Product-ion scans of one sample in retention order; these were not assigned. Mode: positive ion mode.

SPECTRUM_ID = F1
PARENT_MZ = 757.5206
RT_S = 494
m/z (Th)|Abundance [%]
757.5201|100.0
331.2102|5.4
563.3757|4.7
186.1239|4.0
244.1649|3.8
679.4717|3.8
157.1211|3.7
389.2594|3.4
670.4417|3.3
329.1903|3.2
486.9931|2.9
174.9911|2.7
166.1018|2.6
348.1967|2.6
474.1556|2.6
735.6065|2.5
160.9735|2.4
283.0200|2.4

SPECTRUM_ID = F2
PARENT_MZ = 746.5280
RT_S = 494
m/z (Th)|Abundance [%]
117.0916|100.0
81.0315|62.9
389.2559|53.8
505.3337|42.9
186.1271|39.9
157.1034|39.4
447.2949|38.6
175.1306|36.9
563.3776|36.4
621.4244|35.1
331.2094|33.8
679.4606|32.3
87.0433|29.6
506.3562|23.3
564.3891|20.5
737.5056|19.9
561.3643|18.9
115.0757|18.7

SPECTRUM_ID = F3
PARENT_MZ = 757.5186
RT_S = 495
m/z (Th)|Abundance [%]
757.5181|100.0
215.1477|4.7
117.0911|3.1
186.1247|2.3
447.2806|2.0
255.1575|2.0
101.0948|1.8
81.0306|1.8
755.0538|1.6
269.1877|1.6
693.2883|1.6
503.3167|1.4
337.0900|1.3
349.2640|1.2
197.1196|1.1
337.1193|1.1
563.3719|1.1
602.5035|1.1

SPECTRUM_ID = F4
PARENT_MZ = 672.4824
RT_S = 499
m/z (Th)|Abundance [%]
117.0927|100.0
175.1355|70.3
166.1281|64.9
137.1091|58.6
108.0864|52.7
99.0797|46.6
157.1221|35.2
233.1785|32.1
195.1485|31.8
177.1226|30.1
81.0317|29.2
505.3354|27.3
87.0451|23.0
447.2968|22.3
186.1252|21.3
224.1665|21.1
101.0965|19.8
273.1930|18.4

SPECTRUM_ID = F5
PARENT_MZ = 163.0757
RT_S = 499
m/z (Th)|Abundance [%]
163.0779|100.0
105.0330|50.8
77.0383|23.4
117.9789|20.5
143.9761|11.1
116.9503|8.8
106.0363|8.1
126.9718|8.1
141.9876|8.1
143.8291|7.2

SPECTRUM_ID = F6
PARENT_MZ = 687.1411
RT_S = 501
m/z (Th)|Abundance [%]
687.1356|100.0
117.0905|9.5
87.0462|4.7
155.0771|4.6
679.4494|4.4
99.0773|4.3
137.1021|4.0
233.1734|4.0
175.1360|4.0
285.0006|3.8
621.4242|3.5
299.0585|3.5
81.0345|3.4
545.3638|3.3
429.0865|3.2
329.6892|3.1
115.0749|3.0
204.1050|3.0

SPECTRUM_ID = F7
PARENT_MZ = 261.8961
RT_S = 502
m/z (Th)|Abundance [%]
238.8778|100.0
234.8999|87.3
190.9830|79.4
216.8907|74.6
261.8969|66.6
210.8866|61.9
202.8727|52.4
207.8780|52.4
220.8685|52.4
233.8748|52.4
229.8936|44.4
246.2799|42.8
218.9709|39.7
239.8750|34.9
215.8935|22.2
246.0733|17.5

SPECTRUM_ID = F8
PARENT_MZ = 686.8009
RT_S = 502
m/z (Th)|Abundance [%]
686.7999|100.0
87.0449|11.5
679.4561|10.3
99.0801|9.5
359.0312|8.9
684.6575|8.1
447.2922|7.3
115.0748|6.5
157.1318|6.3
137.1092|6.2
497.3551|6.0
429.2921|5.9
603.4085|5.7
356.0731|5.6
666.6431|5.4
619.4066|4.9
307.1067|4.8
167.1325|4.6

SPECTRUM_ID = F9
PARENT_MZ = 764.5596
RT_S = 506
m/z (Th)|Abundance [%]
108.0858|100.0
137.1096|66.7
99.0809|56.2
115.0754|52.6
101.0950|45.6
117.0899|41.3
233.1729|39.2
87.0449|33.3
175.1344|28.5
166.1297|21.9
157.1242|19.7
425.3156|16.9
262.1965|16.6
367.2739|15.9
118.0924|14.0
173.1202|12.8
97.0662|11.1
204.1515|8.4

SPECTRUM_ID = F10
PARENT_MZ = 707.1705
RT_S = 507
m/z (Th)|Abundance [%]
707.1729|100.0
365.1351|34.8
373.1111|23.8
268.9751|14.9
287.0030|13.3
356.0699|13.3
301.0588|12.7
687.1291|12.7
223.0628|12.2
225.0434|12.0
269.0052|12.0
227.0470|10.9
322.2489|10.3
686.7947|9.8
281.0564|9.6
209.0309|9.3
372.1155|8.2
83.0823|8.0

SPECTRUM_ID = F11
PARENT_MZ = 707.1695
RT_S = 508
m/z (Th)|Abundance [%]
707.1663|100.0
365.1385|23.2
431.0909|8.0
373.1012|7.9
225.0619|7.8
266.9991|7.7
299.0757|6.9
75.0430|6.8
225.0413|6.8
359.0314|6.4
299.0630|6.2
313.2698|6.1
286.0099|5.8
430.0950|5.7
448.1157|5.7
371.1140|5.7
686.8063|5.6
358.0742|5.4

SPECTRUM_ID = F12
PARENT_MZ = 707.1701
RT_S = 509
m/z (Th)|Abundance [%]
707.1691|100.0
365.1372|33.0
297.0902|16.5
372.0974|15.8
207.0319|14.2
373.1041|12.7
687.4681|11.1
117.0896|10.8
505.1098|10.8
262.0732|10.6
244.0235|9.7
190.9040|8.1
189.0020|7.5
365.2601|7.3
75.0473|7.2
184.1159|7.2
221.9297|7.0
287.0116|7.0

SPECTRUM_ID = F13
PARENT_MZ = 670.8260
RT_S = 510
m/z (Th)|Abundance [%]
117.0911|100.0
108.0857|96.1
87.0439|55.8
99.0808|49.0
137.1068|47.8
81.0306|45.4
186.1271|36.0
175.1349|33.8
115.0750|24.8
447.2902|23.5
389.2517|23.1
233.1795|21.3
195.1505|20.9
101.0965|20.1
166.1300|18.3
563.3739|17.9
157.1064|16.8
234.1815|16.2

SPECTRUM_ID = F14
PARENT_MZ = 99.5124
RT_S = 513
m/z (Th)|Abundance [%]
97.0094|100.0
88.0059|46.1
98.0048|7.9
83.9966|6.3
96.9834|6.3
78.9995|5.7
89.0011|5.2

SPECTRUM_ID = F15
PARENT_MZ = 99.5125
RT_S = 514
m/z (Th)|Abundance [%]
97.0107|100.0
98.0036|90.0
88.0031|55.5
78.9977|21.5
79.9956|12.7
85.9297|9.1

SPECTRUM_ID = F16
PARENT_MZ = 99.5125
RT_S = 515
m/z (Th)|Abundance [%]
97.0098|100.0
88.0039|52.2
98.0086|22.0
77.9778|7.2
83.9981|7.1
78.9988|6.4
89.0027|6.3
87.9778|5.9
92.9466|4.6
83.0835|4.3

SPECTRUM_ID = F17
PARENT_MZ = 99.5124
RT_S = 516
m/z (Th)|Abundance [%]
97.0101|100.0
88.0038|18.7
89.0034|17.4
98.0096|15.1
78.9992|11.7
84.9954|5.0
79.9962|4.8
97.0423|4.8

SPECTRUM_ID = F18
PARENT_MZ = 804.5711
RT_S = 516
m/z (Th)|Abundance [%]
117.0909|100.0
505.3375|82.4
737.4973|61.1
244.1651|59.9
186.1222|55.6
115.0756|55.2
175.1365|54.6
563.3790|51.2
679.4525|47.9
157.1055|46.9
745.1754|43.2
621.4114|40.7
233.1785|39.8
680.4653|38.6
447.2860|38.3
371.2427|35.2
206.1402|33.0
101.0984|28.1

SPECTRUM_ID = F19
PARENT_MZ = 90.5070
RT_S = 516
m/z (Th)|Abundance [%]
88.0061|100.0
88.9993|39.2
88.1186|24.0

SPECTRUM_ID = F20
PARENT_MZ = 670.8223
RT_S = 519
m/z (Th)|Abundance [%]
117.0910|100.0
87.0441|73.0
108.0860|60.4
115.0759|58.6
175.1317|38.6
186.1269|33.8
99.0807|30.5
81.0303|28.5
621.4194|28.3
137.1063|28.1
447.2984|24.4
166.1337|22.0
505.3293|20.0
545.3644|17.2
389.2580|16.0
101.0946|15.7
224.1735|14.7
157.1216|14.2

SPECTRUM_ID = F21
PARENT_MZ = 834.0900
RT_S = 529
m/z (Th)|Abundance [%]
117.0904|100.0
186.1255|96.6
99.0805|77.4
81.0305|60.5
206.1402|52.3
447.2912|46.2
563.3798|45.8
505.3368|42.1
737.5109|41.8
175.1355|39.9
101.0962|34.5
621.4240|33.1
389.2517|32.2
115.0754|29.6
157.1211|28.9
795.5461|28.8
273.1896|28.4
679.4628|22.8

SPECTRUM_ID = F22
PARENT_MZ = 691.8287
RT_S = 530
m/z (Th)|Abundance [%]
117.0911|100.0
115.0747|33.1
81.0300|24.8
175.1328|23.1
166.1266|20.9
108.0861|19.8
215.1503|18.5
233.1764|17.1
87.0416|16.7
99.0810|13.5
621.4252|13.1
137.1082|12.9
157.1252|12.4
244.1690|12.2
101.0950|11.5
224.1704|10.6
447.2855|9.8
195.1474|9.4

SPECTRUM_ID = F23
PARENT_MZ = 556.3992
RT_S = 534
m/z (Th)|Abundance [%]
117.0912|100.0
137.1067|57.8
108.0858|53.4
166.1272|51.4
99.0800|42.7
81.0295|42.0
87.0427|39.2
175.1303|30.6
176.1371|23.2
115.0747|19.0
224.1713|16.8
331.2183|16.8
157.1217|15.1
389.2534|13.3
337.1012|12.7
351.1897|12.0
186.1284|11.8
371.2501|11.8

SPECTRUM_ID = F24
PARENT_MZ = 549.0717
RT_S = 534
m/z (Th)|Abundance [%]
117.0903|100.0
108.0864|99.2
115.0756|56.7
87.0426|55.8
175.1333|28.8
233.1737|28.3
137.1059|25.0
118.0941|24.6
86.9263|20.0
99.0812|19.6
101.0581|17.9
193.1459|16.7
180.1097|16.2
95.0342|15.8
115.9600|15.4
309.7906|15.0
312.1488|14.6
187.0204|13.7

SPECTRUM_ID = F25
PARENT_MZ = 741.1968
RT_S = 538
m/z (Th)|Abundance [%]
299.0636|100.0
117.0916|38.0
359.0271|35.6
239.0973|28.4
355.0732|27.8
429.0923|25.2
167.0545|24.7
415.0415|23.8
149.0457|21.1
300.0637|20.1
281.0546|17.8
503.1136|17.2
175.1327|16.2
225.0442|16.0
430.0902|12.9
504.1073|12.6
115.0760|12.0
147.0662|10.8

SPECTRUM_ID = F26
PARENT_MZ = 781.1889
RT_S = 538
m/z (Th)|Abundance [%]
781.1901|100.0
299.0635|43.8
372.1035|39.8
693.9868|29.3
355.0685|20.2
356.0762|20.0
373.1082|19.4
117.0892|18.8
371.1032|18.6
301.0671|17.6
358.0673|14.6
736.0342|14.6
285.0091|14.3
429.0923|13.1
300.0646|12.9
448.1211|12.7
108.0872|11.5
226.0385|11.5

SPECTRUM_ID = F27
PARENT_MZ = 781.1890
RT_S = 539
m/z (Th)|Abundance [%]
781.1879|100.0
266.9936|31.0
694.0073|31.0
373.1018|25.9
372.1088|24.5
693.9706|24.5
211.0907|22.0
446.1268|21.1
355.0746|20.3
429.0914|19.4
283.0461|18.9
287.0111|17.4
157.1200|15.7
357.0729|15.7
359.0797|14.8
95.0849|13.8
223.0662|13.8
224.0670|13.8

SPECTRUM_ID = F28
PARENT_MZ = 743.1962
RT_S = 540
m/z (Th)|Abundance [%]
117.0909|100.0
299.0603|65.8
175.1350|56.6
741.4321|52.5
115.0749|50.8
87.0447|43.5
108.0855|43.4
99.0797|38.6
225.0434|30.2
359.0281|24.2
137.1065|22.8
301.0663|22.3
281.0499|21.3
233.1783|20.7
239.0994|19.3
149.0475|18.8
167.0554|16.4
429.0926|14.2

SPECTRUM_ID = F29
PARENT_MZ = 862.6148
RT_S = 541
m/z (Th)|Abundance [%]
81.0312|100.0
99.0808|88.6
737.5096|82.3
505.3296|74.1
563.3770|71.3
117.0915|60.9
175.1323|56.4
679.4696|45.8
87.0434|45.1
157.1050|44.8
621.4139|41.0
206.1450|40.7
233.1788|40.1
186.1255|36.9
244.1687|36.6
447.2839|35.3
795.5542|31.5
680.4673|30.9

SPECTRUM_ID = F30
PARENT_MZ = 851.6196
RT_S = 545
m/z (Th)|Abundance [%]
117.0913|100.0
808.0036|58.8
137.1061|51.9
175.1351|48.3
87.0439|47.3
108.0854|46.6
233.1751|41.7
166.1275|36.7
157.1260|29.9
115.0746|27.1
99.0799|25.2
204.1551|17.0
425.3123|14.6
675.9785|12.7
291.2137|11.0
809.0073|8.4
101.0947|7.7
262.2027|7.5

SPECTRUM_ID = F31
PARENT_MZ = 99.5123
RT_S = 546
m/z (Th)|Abundance [%]
97.0100|100.0
88.0040|75.7
98.0051|16.9
89.0014|11.1
92.9466|5.3

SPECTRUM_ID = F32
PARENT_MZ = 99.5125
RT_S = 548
m/z (Th)|Abundance [%]
97.0092|100.0
88.0046|57.2
98.0088|45.1
89.0017|27.8
78.9964|14.0
83.9946|8.4
97.8856|4.7

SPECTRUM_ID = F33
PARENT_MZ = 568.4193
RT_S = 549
m/z (Th)|Abundance [%]
565.3372|100.0
117.0909|80.6
108.0859|49.6
566.3428|33.4
87.0443|30.0
282.2799|26.2
233.1771|24.0
175.1354|22.8
99.0800|19.3
115.0752|19.3
565.5822|13.9
310.3145|13.1
101.0961|10.3
137.1049|8.0
79.0652|7.6
284.2941|7.6
157.1194|7.4
214.8903|6.4

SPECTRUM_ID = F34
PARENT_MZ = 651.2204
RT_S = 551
m/z (Th)|Abundance [%]
337.1068|100.0
338.1111|16.7
265.2774|9.9
284.2995|7.8
95.0849|7.6
205.1064|7.5
339.1132|6.0
634.6506|6.0
245.8396|5.9
81.0694|5.7
155.0685|5.7
87.0459|5.6
632.6329|5.3
633.6403|5.3
108.0847|5.2
125.1036|5.1
295.1594|5.1
124.0846|5.0

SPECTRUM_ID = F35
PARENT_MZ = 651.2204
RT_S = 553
m/z (Th)|Abundance [%]
337.1064|100.0
338.1109|33.6
284.2946|14.0
632.6398|13.9
648.4352|11.8
199.0813|8.3
205.1086|8.0
108.0935|7.0
264.2620|6.9
265.1411|5.3
112.0568|5.1
300.1151|5.0
81.0732|4.9
186.1272|4.8
583.3094|4.8
633.6334|4.7
271.1480|4.5
288.8784|4.5

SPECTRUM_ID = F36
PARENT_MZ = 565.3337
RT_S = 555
m/z (Th)|Abundance [%]
565.3358|100.0
310.3159|20.5
283.2818|13.8
282.2785|10.3
101.1006|5.6
299.3005|5.4
108.0828|4.6
311.3142|4.5
327.3403|4.3
80.0810|4.3
247.2415|4.3
232.0908|4.2
315.1772|4.2
97.0750|4.1
162.9106|4.1
453.1833|4.1
404.9724|3.9
563.3469|3.9

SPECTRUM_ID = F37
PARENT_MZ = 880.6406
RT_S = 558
m/z (Th)|Abundance [%]
117.0908|100.0
175.1340|82.2
108.0856|58.4
99.0802|48.0
233.1757|47.1
137.1065|46.1
115.0756|41.0
157.1217|38.4
166.1291|33.9
87.0436|33.3
101.0962|26.6
195.1496|22.7
425.3141|16.0
291.2153|13.2
234.1804|9.9
204.1542|9.6
367.2702|9.4
483.3495|8.1

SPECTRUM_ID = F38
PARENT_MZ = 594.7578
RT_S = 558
m/z (Th)|Abundance [%]
108.0857|100.0
117.0907|91.0
175.1335|49.4
81.0307|39.2
166.1295|38.6
99.0799|34.0
137.1051|24.3
87.0462|24.2
310.3134|22.4
389.2483|16.3
447.2922|15.5
186.1238|14.1
505.3353|12.8
115.0731|12.3
291.2225|12.0
157.1063|11.4
233.1756|11.0
195.1474|10.8

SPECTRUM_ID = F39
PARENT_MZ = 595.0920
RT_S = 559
m/z (Th)|Abundance [%]
108.0862|100.0
117.0910|90.6
175.1320|56.2
87.0437|51.2
81.0308|50.6
310.3108|33.3
137.1065|30.0
233.1790|29.5
166.1280|28.4
505.3371|26.4
99.0805|26.2
115.0755|24.0
157.1240|22.4
195.1472|19.9
389.2528|18.9
447.2953|15.9
327.3394|14.6
79.0649|13.9

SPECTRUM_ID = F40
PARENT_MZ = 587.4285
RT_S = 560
m/z (Th)|Abundance [%]
117.0914|100.0
108.0868|49.2
175.1346|45.9
115.0756|43.1
99.0802|38.2
87.0457|37.4
97.0646|17.7
157.1231|15.9
101.0960|13.3
137.1069|13.1
299.1393|10.7
176.1384|7.5
291.2209|7.4
101.0626|6.9
118.0932|6.1
135.0971|5.1
233.1734|5.1
223.0890|5.0

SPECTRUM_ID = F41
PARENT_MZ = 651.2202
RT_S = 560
m/z (Th)|Abundance [%]
337.1064|100.0
264.2704|25.6
338.1130|22.8
648.4310|11.4
630.6482|8.7
649.4412|8.0
648.6464|6.7
632.6341|6.6
265.2773|6.4
124.1246|5.6
115.0723|5.1
289.0808|4.8
163.1103|4.7
189.1146|4.7
113.0630|4.6
157.1006|4.5
237.1094|4.5
324.8010|4.3

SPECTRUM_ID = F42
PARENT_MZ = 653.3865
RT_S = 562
m/z (Th)|Abundance [%]
653.3856|100.0
337.1045|90.3
338.1068|11.3
632.6281|9.8
153.0622|5.6
227.0883|5.5
634.6345|4.9
204.1519|4.6
137.0599|4.4
633.6732|4.4
137.1173|4.3
607.3786|4.3
142.9793|4.2
147.0763|4.2
187.9989|4.2
432.8448|4.2
650.6502|4.1
166.1275|4.0

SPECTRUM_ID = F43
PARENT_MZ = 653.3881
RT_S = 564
m/z (Th)|Abundance [%]
337.1068|100.0
653.3891|99.9
338.1144|20.8
632.6393|5.4
117.0931|5.2
162.8086|4.3
215.1427|4.2
207.0333|4.1
650.6638|4.0

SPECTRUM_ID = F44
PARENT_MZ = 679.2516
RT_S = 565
m/z (Th)|Abundance [%]
365.1375|100.0
337.1059|83.1
108.0863|39.1
366.1396|31.6
118.0929|21.2
677.4402|18.7
117.0887|18.4
175.1352|18.4
87.0474|15.1
331.0593|13.6
149.1316|11.6
99.0813|11.4
464.3578|11.4
266.9847|11.1
143.9766|10.4
97.0996|10.1
364.0338|10.1
238.1848|9.9

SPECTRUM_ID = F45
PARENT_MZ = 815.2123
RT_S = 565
m/z (Th)|Abundance [%]
355.0713|100.0
299.0633|86.5
239.0970|54.2
149.0482|32.4
356.0720|29.3
281.0516|23.9
225.0408|20.6
357.0738|19.2
285.0130|18.6
240.0989|18.5
415.0410|17.6
503.1105|16.3
221.0847|16.0
207.0301|15.2
419.0025|15.2
764.1870|14.7
283.0327|14.2
429.0833|13.6

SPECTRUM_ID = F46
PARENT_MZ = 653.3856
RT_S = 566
m/z (Th)|Abundance [%]
653.3887|100.0
337.1067|92.5
338.1121|23.3
266.2801|5.2
632.6431|4.7
117.0904|3.9
265.2715|3.7
271.1528|3.7
338.0584|3.7

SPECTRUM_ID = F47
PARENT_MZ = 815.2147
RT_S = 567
m/z (Th)|Abundance [%]
355.0726|100.0
299.0642|69.7
239.0986|60.4
266.9979|34.2
356.0714|32.8
149.0473|25.0
357.0709|23.5
225.0447|22.8
167.0556|21.7
429.0924|21.5
240.0980|18.7
418.9913|18.7
147.0670|15.8
285.0103|15.5
283.0453|14.6
346.9770|14.5
344.9739|14.4
326.9643|13.1

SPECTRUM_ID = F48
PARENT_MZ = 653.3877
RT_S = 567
m/z (Th)|Abundance [%]
653.3891|100.0
337.1035|76.0
338.1116|21.5
265.2694|8.1
359.2058|5.3
227.0882|5.2
264.2667|5.2
632.6396|5.2
309.1251|4.3
167.0031|4.2
235.1021|4.0
541.2676|4.0
117.0909|3.6
153.0063|3.6
217.0004|3.5
146.0119|3.4
214.0879|3.4
174.0647|3.3

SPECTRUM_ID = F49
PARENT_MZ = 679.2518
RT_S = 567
m/z (Th)|Abundance [%]
365.1392|100.0
337.1059|44.2
366.1481|19.5
677.3548|12.3
406.8378|8.3
677.4316|8.3
166.1235|7.6
108.0849|7.4
395.2512|7.4
443.2150|7.2
329.1544|6.7
267.1580|6.3
155.0730|6.2
83.0903|5.9
123.0826|5.8
79.0644|5.5
163.0575|5.4
167.0647|5.4

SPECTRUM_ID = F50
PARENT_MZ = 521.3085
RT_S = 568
m/z (Th)|Abundance [%]
521.3092|100.0
299.0618|15.1
223.0639|11.6
519.2561|7.0
503.4976|6.3
225.0406|6.0
227.0238|5.2
209.0084|5.1
243.0921|5.0
170.0516|4.7
97.0667|4.6
251.1855|4.3
122.0958|4.1
149.0574|4.0
269.0493|3.9
263.8950|3.8
301.0545|3.5
391.2105|3.5

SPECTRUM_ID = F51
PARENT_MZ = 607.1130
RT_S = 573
m/z (Th)|Abundance [%]
117.0916|100.0
108.0864|50.4
99.0809|39.5
175.1335|29.2
87.0430|22.8
115.0751|21.3
137.1084|16.1
157.1246|13.3
264.2700|10.2
233.1784|10.0
166.1279|8.8
367.2720|7.9
605.4118|6.6
176.1369|6.4
324.2902|5.4
282.2827|5.3
81.0712|4.9
309.2229|4.7

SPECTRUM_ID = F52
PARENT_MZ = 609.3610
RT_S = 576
m/z (Th)|Abundance [%]
117.0908|100.0
609.3621|63.4
108.0865|49.4
175.1329|39.8
87.0446|34.3
115.0755|28.4
99.0802|27.2
137.1057|20.2
101.0951|13.0
233.1797|11.6
166.1264|11.5
157.1212|10.4
367.2647|7.5
291.2162|6.7
81.0318|6.5
79.0681|5.0
425.3146|4.5
118.0914|4.0

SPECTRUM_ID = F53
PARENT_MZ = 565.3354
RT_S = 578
m/z (Th)|Abundance [%]
565.3351|100.0
310.3130|17.2
282.2766|16.1
327.3405|10.0
309.3261|7.6
170.0871|7.3
523.4355|6.9
199.0588|5.6
299.2985|5.6
86.0981|5.1
97.1060|5.1
414.7262|5.1
155.0254|5.0
112.0512|4.9
453.2113|4.9
193.0816|4.6
271.1000|4.6
269.1745|4.5

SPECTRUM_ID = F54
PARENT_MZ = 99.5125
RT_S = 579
m/z (Th)|Abundance [%]
97.0093|100.0
98.0067|36.9
89.0006|17.3
94.9442|11.5
88.0070|10.8

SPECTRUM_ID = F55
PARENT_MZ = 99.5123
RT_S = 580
m/z (Th)|Abundance [%]
97.0098|100.0
88.0028|54.3
98.0061|21.5
91.0061|11.5

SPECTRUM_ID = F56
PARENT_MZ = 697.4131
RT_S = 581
m/z (Th)|Abundance [%]
697.4147|100.0
117.0913|12.7
87.0458|7.9
271.1563|5.7
529.2660|4.6
349.2011|4.4
566.3657|3.9
537.3289|3.8
694.6674|3.8
195.1427|3.7
157.0923|3.6
288.1451|3.6
337.1387|3.6
109.0609|3.5
229.0184|3.5
337.1123|3.5
175.1407|3.4
213.0419|3.4

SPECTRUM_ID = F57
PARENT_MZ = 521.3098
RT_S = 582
m/z (Th)|Abundance [%]
521.3091|100.0
225.0444|12.2
299.0571|9.3
300.0608|7.8
99.0420|7.3
111.1162|5.0
271.1031|4.6
359.0321|4.6
95.0839|4.1
162.9711|3.7
177.0643|3.7
235.0569|3.7
403.2445|3.7
419.8232|3.7
167.0558|3.4
253.1728|3.2
126.9707|3.1
95.0466|3.0

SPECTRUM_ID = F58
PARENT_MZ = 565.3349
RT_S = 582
m/z (Th)|Abundance [%]
565.3368|100.0
282.2787|12.5
310.3076|8.5
265.2523|8.4
247.2398|7.8
299.3088|7.7
281.2985|5.3
327.3345|5.0
83.0831|4.1
311.2875|3.8
493.2411|3.5
177.0557|3.4
337.1072|3.3
328.3384|3.1
479.8578|3.0
223.0299|2.7
85.1002|2.6
107.0794|2.6

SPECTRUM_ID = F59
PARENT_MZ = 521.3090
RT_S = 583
m/z (Th)|Abundance [%]
521.3046|100.0
299.0621|14.6
207.0309|13.1
105.0394|12.9
183.0651|12.7
111.1171|10.3
252.1632|10.3
176.0720|9.9
409.1749|9.3
101.0603|9.1
225.0410|9.1
503.4948|9.1
409.2607|8.5
475.3125|8.5
113.0577|7.5
121.0121|7.5
196.9756|7.5
231.8646|7.5

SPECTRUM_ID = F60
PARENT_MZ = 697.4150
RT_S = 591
m/z (Th)|Abundance [%]
697.4174|100.0
117.0913|9.6
184.0745|5.8
87.0438|4.9
167.0604|4.5
380.7476|4.2
353.2534|4.1
683.6800|4.1
153.0035|3.9
339.1959|3.8
283.2253|3.7
641.3487|3.5
83.0210|3.5
297.0638|3.5
531.4126|3.4
622.7810|3.4
695.2110|3.4
242.2370|3.3

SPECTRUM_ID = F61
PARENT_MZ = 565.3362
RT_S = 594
m/z (Th)|Abundance [%]
565.3369|100.0
311.2961|25.3
265.2517|18.8
310.3115|13.7
247.2438|6.8
282.2781|5.9
315.1428|5.8
299.3032|5.7
137.1370|5.6
121.1007|5.6
184.0739|5.0
548.5011|4.5
327.3376|4.4
309.3296|4.4
95.0844|4.2
264.2626|4.0
283.2743|3.8
109.0904|3.5

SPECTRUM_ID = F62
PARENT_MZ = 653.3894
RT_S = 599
m/z (Th)|Abundance [%]
653.3911|100.0
337.1075|62.7
117.0914|39.9
175.1351|22.6
81.0304|17.4
108.0862|15.1
115.0744|14.5
87.0430|14.1
166.1293|12.9
99.0794|11.0
186.1261|10.4
338.1108|9.6
447.2836|8.5
233.1747|7.6
137.1134|7.1
185.1272|6.6
195.1489|6.3
505.3380|6.2

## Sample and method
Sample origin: Homo sapiens
MS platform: maXis
Study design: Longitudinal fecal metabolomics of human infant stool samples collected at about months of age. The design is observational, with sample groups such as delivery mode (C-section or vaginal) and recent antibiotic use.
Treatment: antibiotic use within <1 week
Clinical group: vaginal birth
Material: stool
Extract: 90% EtOH
Dataset: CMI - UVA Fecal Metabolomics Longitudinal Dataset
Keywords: CMI, GNPS, Fecal, Metabolomics
Repository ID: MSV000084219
